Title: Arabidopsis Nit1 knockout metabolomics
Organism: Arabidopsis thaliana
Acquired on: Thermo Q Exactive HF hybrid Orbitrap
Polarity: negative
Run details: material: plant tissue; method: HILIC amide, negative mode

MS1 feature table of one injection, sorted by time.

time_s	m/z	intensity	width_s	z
121	282.902	4.7e5	7	-
121	165.040	4.4e5	5	-
121	191.019	4.2e5	13	-
122	101.023	6.8e5	5	-
122	360.094	5.6e5	4	-
122	242.900	3.8e5	6	-
122	173.925	2.4e5	3	-
123	442.093	2.2e6	5	1
123	91.002	1.4e6	23	-
123	145.050	3.2e5	3	-
123	62.250	2.5e5	5	-
123	61.726	2.3e5	5	-
123	432.188	2.8e6	5	1
123	362.073	1.0e6	4	1
123	369.094	5.3e5	4	-
123	264.019	3.0e5	6	-
123	412.183	2.4e5	3	-
123	299.892	2.3e5	9	-
124	374.059	6.7e5	4	-
124	155.873	3.5e5	17	-
125	408.151	7.9e5	5	-
125	151.006	4.6e5	3	-
125	62.581	2.8e5	3	-
125	61.401	2.6e5	4	-
126	62.250	2.4e5	1	-
127	430.172	7.4e5	5	1
127	415.100	6.3e5	6	-
127	353.099	2.4e5	4	-
127	322.042	6.0e5	6	-
127	541.140	3.4e5	4	-
128	87.007	1.8e6	5	-
128	431.193	9.3e5	5	-
128	112.046	3.1e5	3	-
128	239.092	5.7e5	3	-
128	346.078	1.3e6	6	-
128	62.586	6.1e5	3	-
128	61.580	4.9e5	2	-
128	577.157	4.9e5	3	-
128	62.398	4.7e5	3	-
128	431.077	3.6e5	2	-
128	350.037	3.0e5	3	-
128	156.029	2.6e5	2	-
128	159.918	2.6e5	3	-
129	61.397	6.9e5	3	-
130	282.010	5.9e5	5	-
131	340.089	4.1e5	5	-
132	87.007	3.5e6	2	-
132	161.884	1.3e6	15	-
132	129.018	1.0e6	11	-
132	444.079	5.7e5	3	-
132	327.014	3.6e5	3	-
132	186.905	4.0e6	5	-
132	147.029	3.1e6	11	-
132	383.074	2.6e6	4	1
132	248.894	2.2e6	6	-
132	188.903	1.9e6	5	-
132	61.395	1.1e6	5	-
132	250.892	9.1e5	5	-
132	640.153	7.0e5	11	1
132	359.078	5.7e5	5	-
132	433.191	4.8e5	2	-
132	163.881	3.6e5	4	-
132	264.019	3.0e5	2	-
133	84.008	2.2e6	11	-
133	159.886	2.0e6	6	-
133	165.018	5.7e5	3	-
133	175.043	5.3e5	3	-
133	89.023	4.8e5	2	-
133	182.892	4.1e5	2	-
133	461.088	9.4e5	5	1
133	126.019	3.7e5	9	-
133	164.937	3.1e5	7	-
134	420.151	1.0e6	5	-
134	446.167	7.2e5	4	-
134	175.024	6.5e5	3	-
134	115.920	4.5e5	8	-
134	320.078	4.2e5	3	-
134	242.899	3.6e5	2	-
135	448.110	2.2e6	10	1
135	99.008	6.1e5	7	-
135	282.902	5.7e5	5	-
135	283.024	4.4e5	4	-
136	443.096	1.1e6	5	-
137	403.085	7.6e5	8	-
137	396.105	1.6e6	5	-
137	162.913	6.6e5	5	-
137	313.054	5.1e5	2	-
137	60.474	2.5e5	20	-
139	414.090	3.9e5	4	-
139	103.021	2.3e5	5	-
139	62.587	1.3e6	13	-
142	263.016	3.3e6	29	1
142	415.082	3.2e6	5	1
142	388.075	1.6e6	5	-
142	431.077	1.5e6	8	-
142	406.099	1.3e6	4	-
142	445.093	1.2e6	4	-
142	182.045	1.1e6	5	-
142	349.087	1.1e6	5	-
142	162.913	5.8e5	3	-
